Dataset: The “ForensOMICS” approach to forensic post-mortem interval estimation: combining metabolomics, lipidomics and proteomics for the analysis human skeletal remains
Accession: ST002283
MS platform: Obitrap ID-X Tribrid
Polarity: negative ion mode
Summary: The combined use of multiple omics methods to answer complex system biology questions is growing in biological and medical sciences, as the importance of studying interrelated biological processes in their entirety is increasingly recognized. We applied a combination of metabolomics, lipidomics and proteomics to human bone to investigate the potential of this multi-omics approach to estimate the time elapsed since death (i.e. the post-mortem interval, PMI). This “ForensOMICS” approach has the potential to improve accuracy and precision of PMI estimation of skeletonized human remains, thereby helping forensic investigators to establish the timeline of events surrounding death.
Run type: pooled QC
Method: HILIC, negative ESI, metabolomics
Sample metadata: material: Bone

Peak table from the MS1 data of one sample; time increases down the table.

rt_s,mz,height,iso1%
158,483.366,5.7e4,-
158,795.559,5.5e4,-
158,416.300,5.3e4,-
158,419.171,5.2e4,-
158,519.367,5.1e4,-
158,451.292,1.5e5,-
158,588.373,1.4e5,38
158,624.482,1.1e5,-
158,477.122,9.1e4,-
158,735.502,8.6e4,54
158,675.387,6.9e4,-
158,594.336,6.7e4,-
158,376.260,6.0e4,-
158,699.463,6.0e4,-
158,793.572,5.2e4,-
158,499.283,4.7e4,-
158,857.650,4.6e4,-
159,561.354,1.2e5,-
159,571.109,7.2e4,51
159,503.375,6.8e4,-
159,386.289,1.3e5,-
159,509.349,8.1e4,35
159,653.460,7.6e4,-
159,648.392,7.1e4,-
159,395.264,7.1e4,-
159,685.149,5.8e4,-
160,611.485,1.2e5,-
160,416.282,1.1e5,-
160,371.064,8.7e4,-
160,620.352,7.6e4,-
160,646.416,5.7e4,-
161,645.414,6.8e4,-
161,807.583,4.9e4,75
161,508.347,1.9e5,-
161,637.521,9.9e4,53
161,405.172,7.6e4,-
161,688.389,7.2e4,-
161,594.508,5.8e4,-
161,551.145,5.2e4,-
162,367.156,1.1e5,-
162,676.389,4.7e4,-
162,641.461,2.3e5,45
162,578.513,1.1e5,-
162,625.429,1.1e5,39
162,530.368,7.0e4,-
162,748.144,6.9e4,-
162,633.340,6.8e4,-
162,734.486,5.1e4,-
162,445.083,4.6e4,-
163,797.123,5.6e4,66
164,824.142,9.5e4,72
164,648.368,5.3e4,-
164,697.487,1.4e5,54
164,559.344,6.1e4,44
164,875.139,4.8e4,-
165,667.474,1.7e5,47
165,445.258,7.9e4,-
165,419.274,5.5e4,38
166,543.366,4.6e4,-
166,473.304,1.5e5,31
166,521.081,1.4e5,52
166,431.188,8.5e4,-
166,988.984,5.4e4,-
167,403.321,1.3e5,-
167,671.482,1.1e5,-
167,392.255,7.9e4,-
167,458.347,5.8e4,-
167,1113.016,5.1e4,-
167,442.326,4.6e4,-
168,628.440,2.1e5,48
168,481.329,1.9e5,46
168,601.422,1.9e5,44
168,644.464,1.7e5,32
168,777.622,1.2e5,53
168,439.282,1.1e5,-
168,627.437,1.1e5,-
168,993.589,9.2e4,-
168,485.315,8.0e4,-
168,735.575,7.2e4,-
168,467.336,5.0e4,-
168,875.525,4.9e4,-
168,571.344,4.6e4,-
168,823.590,1.8e5,52
168,402.284,1.7e5,-
168,425.337,1.5e5,36
168,383.315,1.0e5,-
168,516.313,1.0e5,-
168,897.718,8.5e4,-
168,605.475,8.4e4,-
168,496.316,8.0e4,-
168,708.473,7.6e4,-
168,606.472,7.4e4,-
168,553.394,7.1e4,-
168,688.310,7.0e4,-
168,562.383,6.7e4,-
168,427.341,6.4e4,-
168,533.290,6.2e4,-
168,402.325,5.9e4,-
168,848.593,5.8e4,-
168,750.493,5.8e4,-
168,710.290,5.4e4,-
169,772.321,1.9e5,-
169,383.290,1.7e5,25
169,797.575,1.5e5,52
169,641.425,1.1e5,56
169,625.466,9.7e4,-
169,374.290,8.5e4,-
169,576.469,7.6e4,-
169,807.559,6.3e4,-
169,572.342,6.3e4,-
169,557.367,6.2e4,-
169,411.321,6.1e4,-
169,540.364,6.0e4,-
169,751.497,5.9e4,-
169,519.369,5.4e4,-
169,386.289,5.0e4,-
169,449.361,4.9e4,-
169,581.047,4.6e4,-
169,873.512,4.6e4,-
169,564.264,2.4e5,-
169,659.472,2.1e5,47
169,722.486,2.0e5,40
169,439.352,1.9e5,19
169,494.358,1.9e5,-
169,380.271,1.6e5,-
169,482.358,1.6e5,-
169,374.130,1.6e5,26
169,436.378,1.5e5,-
169,579.410,1.5e5,-
169,547.435,1.4e5,-
169,840.308,1.2e5,41
169,582.471,1.2e5,58
169,353.162,1.1e5,-
169,605.440,1.1e5,-
169,641.374,1.1e5,63
169,421.280,1.0e5,-
169,400.305,9.7e4,-
169,551.430,9.4e4,38
169,624.482,9.2e4,-
169,763.573,9.1e4,-
169,828.589,8.6e4,-
169,908.295,8.6e4,-
169,505.334,8.4e4,-
169,821.574,8.1e4,-
169,417.132,7.8e4,-
169,795.559,7.7e4,69
169,375.256,7.2e4,-
169,613.393,7.1e4,-
169,555.441,7.0e4,-
169,519.404,6.8e4,-
169,458.877,6.4e4,-
169,370.242,6.2e4,-
169,463.377,6.2e4,-
169,561.378,6.2e4,-
169,752.497,5.9e4,-
169,1111.002,5.9e4,-
169,590.476,5.7e4,-
169,599.377,5.5e4,-
169,755.528,5.4e4,-
169,455.372,5.0e4,-
169,661.400,4.6e4,-
170,371.315,2.6e5,23
170,665.461,1.7e5,49
170,440.283,1.2e5,-
170,373.239,9.0e4,-
170,508.339,8.4e4,-
170,435.346,7.6e4,-
170,701.591,7.2e4,-
170,691.477,6.9e4,58
170,353.304,6.8e4,-
170,452.860,6.1e4,-
170,602.396,5.3e4,-
170,821.611,5.3e4,-
170,577.395,5.0e4,-
171,773.325,8.2e4,-
171,467.299,2.1e5,-
171,513.377,1.6e5,43
171,701.479,1.4e5,-
171,469.351,1.1e5,-
171,833.575,1.1e5,39
171,381.335,1.1e5,-
171,565.267,1.0e5,-
171,776.510,1.0e5,43
171,655.568,9.8e4,-
171,676.473,9.7e4,-
171,439.340,9.6e4,-
171,461.362,8.6e4,-
171,465.356,8.6e4,-
171,499.362,8.1e4,-
171,396.204,8.0e4,-
171,483.364,8.0e4,-
171,677.459,7.8e4,-
171,729.610,7.5e4,-
171,924.736,7.3e4,-
171,543.367,7.2e4,-
171,587.430,6.9e4,-
171,367.320,6.3e4,-
171,791.562,6.2e4,-
171,697.447,6.2e4,-
171,405.335,6.1e4,-
171,686.427,6.1e4,-
171,787.625,5.9e4,-
171,751.533,5.7e4,-
171,357.161,5.7e4,-
171,767.490,5.3e4,-
171,504.342,5.3e4,-
171,423.144,5.0e4,-
171,808.561,4.9e4,-
172,693.483,1.6e5,48
172,469.284,1.3e5,-
172,775.180,1.3e5,74
172,601.393,1.2e5,-
172,503.373,1.2e5,38
172,471.378,1.1e5,-
172,450.296,1.1e5,-
172,567.410,1.0e5,-
172,470.357,9.9e4,-
172,509.382,8.3e4,-
172,549.298,8.0e4,-
172,580.417,6.5e4,-
172,1091.721,6.0e4,-
172,636.445,4.7e4,-
172,849.567,4.6e4,-
172,827.585,1.4e5,-
172,879.578,1.1e5,73
172,825.569,1.1e5,67
172,463.325,7.8e4,-
172,451.341,7.7e4,-
172,607.383,7.1e4,-
173,455.248,1.9e5,22
173,417.221,1.7e5,-
173,383.351,1.7e5,-
173,853.600,1.6e5,46
173,491.317,1.6e5,27
173,646.424,1.5e5,-
173,616.282,1.5e5,-
173,503.339,1.5e5,-
173,692.538,1.4e5,38
173,494.292,1.4e5,-
173,477.156,1.4e5,-
173,592.490,1.3e5,-
173,686.563,1.3e5,-
173,397.330,1.3e5,-
173,1003.669,1.0e5,57
173,476.157,9.8e4,-
173,657.457,9.0e4,41
173,611.477,8.8e4,-
173,669.492,8.4e4,-
173,805.574,8.4e4,-
173,397.305,8.4e4,-
173,631.455,8.0e4,-
173,479.192,8.0e4,-
173,359.261,7.9e4,-
173,863.584,7.6e4,-
173,865.600,7.4e4,-
173,647.452,7.3e4,-
173,628.412,7.1e4,-
173,568.413,7.1e4,-
173,862.606,6.6e4,-
173,730.542,6.4e4,-
173,705.491,6.3e4,-
173,684.269,6.3e4,-
173,449.159,5.9e4,-
173,795.422,5.9e4,-
173,894.643,5.7e4,-
173,536.349,5.5e4,-
173,511.362,5.2e4,-
173,859.588,5.2e4,-
173,468.895,5.1e4,-
174,641.516,2.6e5,48
174,727.436,1.4e5,-
174,527.288,1.3e5,-
174,851.585,1.2e5,61
174,923.733,1.1e5,-
174,547.179,1.0e5,-
174,905.594,1.0e5,56
174,615.166,9.2e4,-
174,780.561,8.5e4,-
174,877.765,8.1e4,61
174,506.323,7.9e4,-
174,575.433,6.8e4,-
174,753.475,6.5e4,-
174,665.428,5.2e4,-
174,395.227,4.6e4,-
174,411.204,1.6e5,-
174,429.177,9.8e4,-
174,489.320,7.3e4,-
174,471.157,7.0e4,-
174,721.451,6.9e4,-
174,379.352,6.7e4,-
174,375.207,6.3e4,-
174,475.325,6.1e4,-
174,479.158,5.8e4,-
174,923.502,5.5e4,-
174,651.479,5.1e4,-
174,765.547,4.9e4,-
174,621.184,4.7e4,-
175,357.279,8.2e4,-
175,685.560,1.9e5,-
175,451.321,1.4e5,-
175,475.156,1.1e5,-
175,511.307,8.4e4,-
175,728.440,7.9e4,-
175,747.527,7.8e4,-
175,411.232,7.6e4,-
175,485.209,7.4e4,-
175,739.533,7.3e4,-
175,388.305,5.4e4,-
175,373.255,5.0e4,-
176,683.471,2.6e5,35
176,452.921,2.4e5,-
176,467.318,2.3e5,37
176,604.459,1.8e5,-
176,400.146,1.7e5,-
176,537.320,1.6e5,36
176,627.409,1.5e5,-
176,397.087,1.4e5,-
176,407.351,1.2e5,-
176,474.156,1.2e5,-
176,606.544,1.0e5,-
176,479.372,7.8e4,-
176,743.492,6.0e4,-
176,508.374,5.9e4,-
176,414.320,5.8e4,-
176,583.455,5.7e4,-
176,365.279,5.7e4,-
176,473.155,5.5e4,-
176,806.622,4.8e4,-
176,647.426,4.7e4,-
176,496.339,1.6e5,39
176,379.177,1.6e5,-
176,567.086,1.6e5,-
176,520.908,1.5e5,-
176,633.471,1.4e5,52
176,580.384,1.1e5,40
176,636.518,9.5e4,-
176,723.465,9.3e4,-
176,683.153,7.8e4,-
176,580.462,7.4e4,-
176,369.300,6.9e4,-
176,455.348,6.6e4,-
176,421.297,6.2e4,-
176,495.297,5.9e4,-
176,783.559,5.7e4,57
176,437.337,5.7e4,-
176,571.335,5.7e4,-
176,498.305,5.7e4,-
176,594.853,5.2e4,-
176,741.476,5.2e4,-
176,391.250,5.1e4,-
176,521.325,5.0e4,-
176,545.366,4.8e4,-
176,861.605,4.8e4,-
176,737.518,4.8e4,-
176,571.382,4.7e4,-
176,553.354,4.6e4,-
177,709.487,1.8e5,-
177,496.373,1.7e5,-
177,639.536,1.7e5,60
177,725.481,1.3e5,-
177,553.445,1.1e5,-
177,457.388,1.1e5,-
177,477.357,9.3e4,-
177,847.591,8.9e4,-
177,422.111,8.8e4,-
177,441.356,8.6e4,-
177,399.254,8.5e4,-
177,521.419,8.1e4,-
177,390.890,8.1e4,-
177,541.372,7.8e4,-
177,417.335,7.8e4,-
177,779.559,6.9e4,-
177,821.601,5.9e4,-
177,807.590,5.8e4,-
177,751.497,5.3e4,-
177,789.550,5.1e4,-
177,402.143,5.1e4,-
177,881.592,4.8e4,-
178,616.463,1.7e5,-
178,577.445,1.6e5,-
178,657.504,1.6e5,37
178,699.465,1.5e5,-
178,479.409,1.4e5,-
178,568.455,1.3e5,-
178,707.496,1.2e5,-
178,695.507,1.2e5,46
178,835.165,1.1e5,78
178,585.398,1.1e5,-
178,559.383,1.0e5,-
178,665.508,1.0e5,-
178,805.620,9.8e4,-
178,568.087,9.6e4,46
178,495.403,9.6e4,33
178,618.350,9.3e4,-
178,641.476,9.1e4,-
178,536.197,8.7e4,-
178,375.273,8.6e4,-
178,701.420,8.0e4,-
178,384.873,7.6e4,-
178,586.403,7.6e4,-
